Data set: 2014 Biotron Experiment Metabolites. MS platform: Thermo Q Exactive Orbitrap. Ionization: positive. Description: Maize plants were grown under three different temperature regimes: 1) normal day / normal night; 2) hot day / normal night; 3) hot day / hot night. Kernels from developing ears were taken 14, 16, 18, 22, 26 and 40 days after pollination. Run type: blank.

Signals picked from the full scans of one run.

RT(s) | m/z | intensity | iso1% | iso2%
56 | 171.0338 | 4.7e4 | - | -
57 | 132.9586 | 4.8e5 | - | -
57 | 168.0248 | 1.2e5 | - | -
57 | 119.0193 | 9.8e4 | - | -
57 | 175.9851 | 7.8e4 | - | -
57 | 127.0349 | 4.3e5 | - | -
57 | 97.5344 | 3.6e5 | - | -
57 | 86.0264 | 3.2e5 | - | -
57 | 106.5395 | 2.9e5 | - | -
57 | 111.0398 | 2.4e5 | - | -
57 | 102.0394 | 8.2e4 | - | -
57 | 153.0072 | 6.9e4 | - | -
57 | 104.5239 | 6.8e4 | - | -
57 | 109.0290 | 5.7e4 | - | -
57 | 74.5185 | 4.2e4 | - | -
58 | 95.0316 | 4.3e5 | - | -
58 | 176.0233 | 1.4e5 | - | -
58 | 191.9955 | 7.2e4 | - | -
58 | 83.5237 | 6.0e4 | - | -
58 | 82.0271 | 4.1e5 | - | -
58 | 185.0234 | 3.8e5 | - | -
58 | 136.0353 | 3.3e5 | - | -
58 | 200.9959 | 2.4e5 | - | -
58 | 139.0185 | 1.7e5 | - | -
58 | 154.0454 | 1.5e5 | - | -
58 | 125.0393 | 1.4e5 | - | -
58 | 203.0339 | 1.2e5 | - | -
58 | 190.9964 | 1.1e5 | - | -
58 | 211.9843 | 6.6e4 | - | -
58 | 158.0171 | 6.3e4 | - | -
58 | 165.0416 | 6.1e4 | - | -
58 | 166.0292 | 4.7e4 | - | -
58 | 169.0458 | 4.0e4 | - | -
58 | 97.0291 | 2.6e5 | - | -
58 | 111.0238 | 1.8e5 | - | -
58 | 134.0394 | 1.2e5 | - | -
58 | 200.0398 | 1.0e5 | - | -
58 | 163.0459 | 8.6e4 | - | -
58 | 205.0120 | 7.8e4 | - | -
58 | 202.9961 | 5.2e4 | - | -
59 | 119.0820 | 5.0e5 | - | -
59 | 177.9800 | 3.5e5 | - | -
59 | 186.0239 | 2.2e5 | - | -
59 | 115.0151 | 2.1e5 | - | -
59 | 108.5370 | 1.4e5 | - | -
59 | 91.0282 | 1.2e5 | - | -
59 | 188.0199 | 9.3e4 | - | -
59 | 126.9899 | 7.3e4 | - | -
59 | 213.9788 | 4.4e4 | - | -
59 | 152.0499 | 4.4e4 | - | -
59 | 181.0562 | 4.1e4 | - | -
59 | 160.0131 | 6.3e4 | - | -
59 | 138.0344 | 5.6e4 | - | -
60 | 113.0195 | 4.3e5 | - | -
60 | 170.0094 | 2.9e5 | - | -
60 | 130.9653 | 2.8e5 | - | -
60 | 157.0181 | 7.9e4 | - | -
60 | 169.0135 | 7.1e4 | - | -
61 | 100.0334 | 1.1e5 | - | -
61 | 224.9641 | 5.2e4 | - | -
62 | 166.0184 | 7.3e4 | - | -
62 | 171.9963 | 6.4e4 | - | -
62 | 133.0255 | 4.1e4 | - | -
62 | 167.0171 | 6.2e4 | - | -
62 | 222.9747 | 4.8e4 | - | -
63 | 167.9717 | 1.9e5 | - | -
64 | 146.9934 | 9.7e4 | - | -
64 | 143.0025 | 6.5e4 | - | -
65 | 140.0299 | 1.1e5 | - | -
65 | 180.0182 | 6.1e4 | - | -
65 | 145.9977 | 5.4e4 | - | -
65 | 173.9926 | 5.0e4 | - | -
65 | 153.0549 | 4.2e4 | - | -
65 | 172.0087 | 1.2e5 | - | -
65 | 139.0504 | 5.3e4 | - | -
66 | 155.9938 | 1.5e5 | - | -
66 | 132.9777 | 9.5e4 | - | -
67 | 114.0303 | 1.2e5 | - | -
67 | 154.9980 | 5.8e4 | - | -
67 | 131.9821 | 5.7e4 | - | -
67 | 108.0448 | 5.3e4 | - | -
67 | 208.9593 | 5.2e4 | - | -
67 | 181.9929 | 1.6e5 | - | -
67 | 129.9860 | 6.5e4 | - | -
67 | 153.0018 | 5.8e4 | - | -
68 | 81.5213 | 1.2e5 | - | -
68 | 128.9869 | 7.9e4 | - | -
68 | 152.0028 | 6.6e4 | - | -
69 | 158.9771 | 3.5e5 | - | -
69 | 156.9817 | 3.9e4 | - | -
70 | 154.9934 | 1.0e5 | - | -
72 | 139.0392 | 1.0e5 | - | -
72 | 155.0342 | 4.1e4 | - | -
72 | 145.9544 | 5.6e4 | - | -
72 | 108.0449 | 4.7e4 | - | -
72 | 81.0154 | 4.1e4 | - | -
73 | 139.0504 | 4.9e4 | - | -
73 | 91.0282 | 1.2e5 | - | -
73 | 154.9934 | 1.2e5 | - | -
73 | 137.0599 | 5.3e4 | - | -
74 | 113.0238 | 3.5e5 | - | -
74 | 153.0549 | 5.1e4 | - | -
74 | 108.0447 | 4.5e4 | - | -
75 | 157.9931 | 1.8e5 | - | -
75 | 142.0257 | 7.4e4 | - | -
75 | 139.0500 | 5.6e4 | - | -
75 | 108.0445 | 4.3e4 | - | -
76 | 89.0352 | 1.2e5 | - | -
76 | 108.0448 | 4.8e4 | - | -
77 | 143.9775 | 4.3e4 | - | -
77 | 100.0335 | 1.3e5 | - | -
78 | 139.0502 | 4.8e4 | - | -
79 | 138.0552 | 6.2e4 | - | -
79 | 108.0441 | 4.2e4 | - | -
79 | 114.0302 | 1.0e5 | - | -
80 | 91.0282 | 1.4e5 | - | -
80 | 159.9885 | 4.2e4 | - | -
81 | 139.0502 | 5.2e4 | - | -
81 | 108.0449 | 4.7e4 | - | -
81 | 103.0395 | 7.3e4 | - | -
81 | 100.0593 | 4.6e4 | - | -
82 | 114.0302 | 1.0e5 | - | -
83 | 120.0241 | 2.2e5 | - | -
84 | 137.0596 | 4.5e4 | - | -
85 | 139.0503 | 4.7e4 | - | -
85 | 143.9775 | 4.1e4 | - | -
86 | 138.0554 | 6.6e4 | - | -
86 | 153.0548 | 4.7e4 | - | -
86 | 190.0291 | 4.5e4 | - | -
87 | 114.0302 | 9.9e4 | - | -
87 | 139.0501 | 4.7e4 | - | -
87 | 172.0188 | 1.7e5 | - | -
87 | 149.9612 | 1.5e5 | - | -
87 | 149.0027 | 1.4e5 | - | -
87 | 139.0186 | 1.3e5 | - | -
87 | 186.0075 | 8.7e4 | - | -
87 | 158.9772 | 5.2e5 | - | -
87 | 181.9929 | 2.9e5 | - | -
87 | 164.0299 | 2.7e5 | - | -
87 | 155.9745 | 2.5e5 | - | -
87 | 162.9916 | 2.3e5 | - | -
87 | 173.9851 | 2.3e5 | - | -
87 | 150.9692 | 1.4e5 | - | -
87 | 169.0089 | 1.3e5 | - | -
87 | 197.0009 | 1.1e5 | - | -
87 | 178.9638 | 1.1e5 | - | -
87 | 121.0080 | 1.0e5 | - | -
87 | 199.0014 | 7.2e4 | - | -
87 | 144.0238 | 7.1e4 | - | -
87 | 181.0021 | 6.9e4 | - | -
87 | 134.9968 | 6.6e4 | - | -
87 | 156.9817 | 5.0e4 | - | -
88 | 141.0140 | 3.9e5 | - | -
88 | 158.0128 | 1.1e5 | - | -
88 | 163.0182 | 8.7e4 | - | -
88 | 116.9864 | 8.6e4 | - | -
88 | 191.9719 | 8.0e4 | - | -
88 | 140.0021 | 7.9e4 | - | -
88 | 144.9810 | 7.2e4 | - | -
88 | 162.0342 | 7.1e4 | - | -
88 | 186.0343 | 5.4e4 | - | -
88 | 157.9808 | 4.3e4 | - | -
88 | 123.0038 | 4.2e4 | - | -
88 | 270.9242 | 4.1e4 | - | -
88 | 181.0287 | 8.2e4 | - | -
88 | 146.0195 | 7.4e4 | - | -
88 | 132.9587 | 6.4e4 | - | -
88 | 208.0050 | 4.5e4 | - | -
88 | 218.9836 | 4.2e4 | - | -
88 | 172.9773 | 2.8e5 | - | -
88 | 177.9562 | 2.2e5 | - | -
88 | 214.9882 | 1.2e5 | - | -
89 | 200.9724 | 3.9e5 | - | -
89 | 167.9717 | 1.2e5 | - | -
89 | 190.9875 | 6.9e4 | - | -
89 | 137.0597 | 4.9e4 | - | -
89 | 139.0502 | 4.8e4 | - | -
89 | 114.0302 | 1.1e5 | - | -
90 | 108.0449 | 4.6e4 | - | -
92 | 137.0597 | 4.6e4 | - | -
93 | 104.5239 | 1.0e5 | - | -
94 | 91.0281 | 1.5e5 | - | -
94 | 124.0374 | 7.0e4 | - | -
96 | 126.0553 | 1.5e5 | - | -
98 | 129.0526 | 2.1e5 | - | -
98 | 139.0503 | 4.7e4 | - | -
99 | 179.4935 | 4.0e4 | - | -
100 | 91.0282 | 1.3e5 | - | -
100 | 108.0435 | 4.2e4 | - | -
103 | 139.0503 | 4.9e4 | - | -
104 | 158.9725 | 8.5e4 | - | -
105 | 137.0598 | 4.8e4 | - | -
105 | 153.0550 | 4.6e4 | - | -
105 | 139.0503 | 4.5e4 | - | -
107 | 139.0496 | 4.1e4 | - | -
108 | 91.0281 | 1.2e5 | - | -
109 | 104.5240 | 1.8e5 | - | -
109 | 91.0281 | 1.5e5 | - | -
109 | 81.5213 | 1.5e5 | - | -
109 | 88.5256 | 9.5e4 | - | -
111 | 108.0449 | 4.1e4 | - | -
112 | 154.9934 | 1.5e5 | - | -
112 | 139.0504 | 4.7e4 | - | -
113 | 138.0553 | 5.9e4 | - | -
114 | 175.0605 | 4.9e4 | - | -
114 | 111.0397 | 2.6e5 | - | -
114 | 70.0133 | 2.2e5 | - | -
114 | 104.5239 | 2.1e5 | - | -
114 | 102.0213 | 1.6e5 | - | -
114 | 81.5081 | 6.2e4 | - | -
114 | 137.0599 | 4.5e4 | - | -
115 | 139.0503 | 4.2e4 | - | -
116 | 137.0592 | 4.0e4 | - | -
118 | 91.0281 | 1.6e5 | - | -
118 | 104.5239 | 1.3e5 | - | -
120 | 176.1396 | 9.7e4 | - | -
120 | 153.0637 | 3.0e5 | - | -
120 | 131.0818 | 1.8e5 | - | -
120 | 114.0303 | 1.0e5 | - | -
120 | 137.0596 | 4.2e4 | - | -
123 | 137.0598 | 4.2e4 | - | -
124 | 153.0548 | 4.0e4 | - | -
126 | 138.0553 | 5.8e4 | - | -
126 | 139.0503 | 4.6e4 | - | -
128 | 137.0597 | 4.4e4 | - | -
128 | 108.0446 | 3.9e4 | - | -
130 | 114.0302 | 9.0e4 | - | -
131 | 139.0504 | 4.1e4 | - | -
134 | 91.0281 | 1.2e5 | - | -
137 | 139.0503 | 4.3e4 | - | -
138 | 91.0282 | 1.1e5 | - | -
138 | 153.0548 | 4.4e4 | - | -
139 | 137.0599 | 4.6e4 | - | -
139 | 114.0303 | 9.2e4 | - | -
142 | 100.0335 | 1.3e5 | - | -
143 | 137.0598 | 4.2e4 | - | -
145 | 91.0282 | 1.1e5 | - | -
145 | 114.0302 | 9.0e4 | - | -
149 | 114.0303 | 8.9e4 | - | -
149 | 138.0553 | 5.8e4 | - | -
152 | 126.0553 | 1.2e5 | - | -
152 | 137.0599 | 4.4e4 | - | -
152 | 175.1443 | 4.0e4 | - | -
153 | 138.0553 | 5.6e4 | - | -
154 | 81.5213 | 1.0e5 | - | -
156 | 139.0503 | 4.5e4 | - | -
156 | 154.9934 | 1.6e5 | - | -
157 | 153.0549 | 3.9e4 | - | -
159 | 138.0553 | 5.6e4 | - | -
159 | 139.0504 | 4.3e4 | - | -
164 | 104.5239 | 1.4e5 | - | -
164 | 81.5212 | 1.4e5 | - | -
164 | 91.0282 | 1.3e5 | - | -
164 | 76.5160 | 6.3e4 | - | -
164 | 138.0553 | 5.6e4 | - | -
165 | 81.5212 | 7.3e4 | - | -
167 | 91.0281 | 1.2e5 | - | -
168 | 153.0549 | 4.0e4 | - | -
170 | 91.0281 | 1.0e5 | - | -
170 | 81.5212 | 8.8e4 | - | -
172 | 91.0281 | 1.2e5 | - | -
172 | 211.9406 | 4.7e4 | - | -
176 | 114.0302 | 7.7e4 | - | -
176 | 154.9934 | 1.6e5 | - | -
176 | 126.0552 | 1.2e5 | - | -
176 | 137.0599 | 4.0e4 | - | -
178 | 142.9593 | 5.3e4 | - | -
181 | 91.0280 | 1.3e5 | - | -
181 | 111.0398 | 1.8e5 | - | -
181 | 93.0159 | 1.7e5 | - | -
181 | 104.5239 | 1.4e5 | - | -
181 | 81.5213 | 1.3e5 | - | -
184 | 137.0599 | 4.2e4 | - | -
184 | 154.9934 | 1.7e5 | - | -
185 | 126.0552 | 1.1e5 | - | -
185 | 139.0504 | 4.4e4 | - | -
186 | 137.9539 | 5.9e4 | - | -
187 | 138.0553 | 5.0e4 | - | -
187 | 91.0282 | 1.2e5 | - | -
191 | 114.0302 | 7.2e4 | - | -
191 | 126.0553 | 1.1e5 | - | -
192 | 91.0282 | 1.4e5 | - | -
195 | 126.0551 | 1.0e5 | - | -
197 | 139.0502 | 3.9e4 | - | -
198 | 126.0552 | 1.0e5 | - | -
199 | 91.0282 | 1.0e5 | - | -
201 | 114.0303 | 8.4e4 | - | -
201 | 137.0600 | 4.1e4 | - | -
204 | 126.0553 | 1.1e5 | - | -
204 | 91.0281 | 1.1e5 | - | -
207 | 91.0281 | 1.1e5 | - | -
207 | 81.5213 | 9.2e4 | - | -
210 | 194.9915 | 5.0e4 | - | -
211 | 126.0552 | 1.1e5 | - | -
213 | 91.0281 | 1.2e5 | - | -
213 | 154.9934 | 1.8e5 | - | -
214 | 126.0552 | 1.2e5 | - | -
214 | 138.0553 | 4.5e4 | - | -
215 | 142.9622 | 7.3e4 | - | -
215 | 139.0503 | 4.1e4 | - | -
216 | 126.0552 | 1.1e5 | - | -
217 | 91.0282 | 1.1e5 | - | -
217 | 81.5213 | 9.9e4 | - | -
219 | 126.0552 | 1.0e5 | - | -
220 | 91.0281 | 1.0e5 | - | -
221 | 160.9727 | 1.1e5 | - | -
223 | 126.0552 | 1.1e5 | - | -
223 | 100.0335 | 9.2e4 | - | -
227 | 126.0552 | 1.1e5 | - | -
227 | 81.5212 | 7.9e4 | - | -
229 | 81.5213 | 9.7e4 | - | -
231 | 126.0552 | 1.0e5 | - | -
232 | 157.9742 | 2.3e5 | - | -
233 | 91.0282 | 1.1e5 | - | -
233 | 112.0398 | 6.8e4 | - | -
234 | 90.9484 | 5.9e4 | - | -
234 | 126.0552 | 1.0e5 | - | -
234 | 145.1224 | 6.9e4 | - | -
240 | 100.0335 | 1.2e5 | - | -
240 | 108.5370 | 5.1e4 | - | -
240 | 126.0552 | 1.0e5 | - | -
242 | 126.0552 | 1.1e5 | - | -
244 | 170.9734 | 1.3e5 | - | -
244 | 91.0282 | 1.1e5 | - | -
245 | 116.9478 | 1.1e5 | - | -
245 | 137.0598 | 3.9e4 | - | -
245 | 126.0552 | 9.9e4 | - | -
245 | 140.9961 | 8.2e4 | - | -
247 | 117.9462 | 6.1e4 | - | -
249 | 126.0552 | 9.9e4 | - | -
251 | 154.9417 | 5.6e4 | - | -
252 | 134.9873 | 1.9e5 | - | -
252 | 126.0552 | 1.0e5 | - | -
253 | 91.0282 | 1.2e5 | - | -
255 | 154.9934 | 1.8e5 | - | -
256 | 126.0552 | 9.9e4 | - | -
257 | 112.0399 | 7.3e4 | - | -
258 | 184.9697 | 8.9e4 | - | -
259 | 100.9322 | 5.1e4 | - | -
259 | 187.9644 | 2.3e5 | - | -
259 | 160.9698 | 7.0e4 | - | -
261 | 106.9926 | 1.4e5 | - | -
261 | 81.5213 | 1.0e5 | - | -
263 | 174.9852 | 8.4e4 | - | -
264 | 126.0552 | 1.1e5 | - | -
266 | 108.5369 | 5.6e4 | - | -
266 | 136.9727 | 4.9e4 | - | -
269 | 91.0282 | 1.1e5 | - | -
269 | 147.9896 | 6.9e4 | - | -
270 | 151.0091 | 7.9e4 | - | -
273 | 230.9093 | 5.0e4 | - | -
274 | 97.0083 | 1.9e5 | - | -
275 | 256.9084 | 1.4e5 | - | -
275 | 139.0392 | 7.2e4 | - | -
275 | 126.0552 | 9.8e4 | - | -
277 | 91.0281 | 1.2e5 | - | -
279 | 119.0100 | 2.3e5 | - | -
279 | 93.0160 | 1.6e5 | - | -
279 | 104.5239 | 1.3e5 | - | -
279 | 91.0281 | 1.1e5 | - | -
279 | 114.0303 | 6.4e4 | - | -
279 | 135.9566 | 7.1e4 | - | -
282 | 126.0552 | 1.0e5 | - | -
282 | 152.9688 | 5.6e4 | - | -
282 | 91.0280 | 9.1e4 | - | -
283 | 145.0003 | 1.0e5 | - | -
284 | 163.9651 | 1.6e5 | - | -
284 | 212.9465 | 6.5e4 | - | -
284 | 149.9406 | 6.0e4 | - | -
284 | 134.9583 | 1.5e5 | - | -
284 | 81.5213 | 8.8e4 | - | -
285 | 216.9198 | 1.2e5 | - | -
287 | 104.5239 | 1.3e5 | - | -
287 | 91.0282 | 1.1e5 | - | -
287 | 100.0512 | 4.0e4 | - | -
287 | 125.0030 | 3.2e5 | - | -
287 | 143.9593 | 1.3e5 | - | -
288 | 126.0552 | 1.0e5 | - | -
288 | 210.9505 | 5.9e4 | - | -
291 | 126.0552 | 9.8e4 | - | -
292 | 201.9722 | 3.9e4 | - | -
292 | 196.9397 | 3.9e4 | - | -
293 | 138.0554 | 4.8e4 | - | -
293 | 126.0551 | 9.3e4 | - | -
294 | 139.0505 | 4.0e4 | - | -
295 | 117.9665 | 1.9e5 | - | -
296 | 83.0223 | 2.5e5 | - | -
296 | 126.0552 | 9.8e4 | - | -
297 | 138.0552 | 4.2e4 | - | -
297 | 137.0599 | 4.0e4 | - | -
299 | 126.0552 | 9.7e4 | - | -
299 | 114.0303 | 6.4e4 | - | -
299 | 228.9138 | 8.3e4 | - | -
301 | 145.9612 | 7.1e4 | - | -
301 | 98.9561 | 6.8e4 | - | -
301 | 151.9608 | 4.7e4 | - | -
302 | 115.9705 | 2.2e5 | - | -
302 | 154.9934 | 2.1e5 | - | -
302 | 123.0142 | 9.5e4 | - | -
302 | 163.0029 | 7.8e4 | - | -
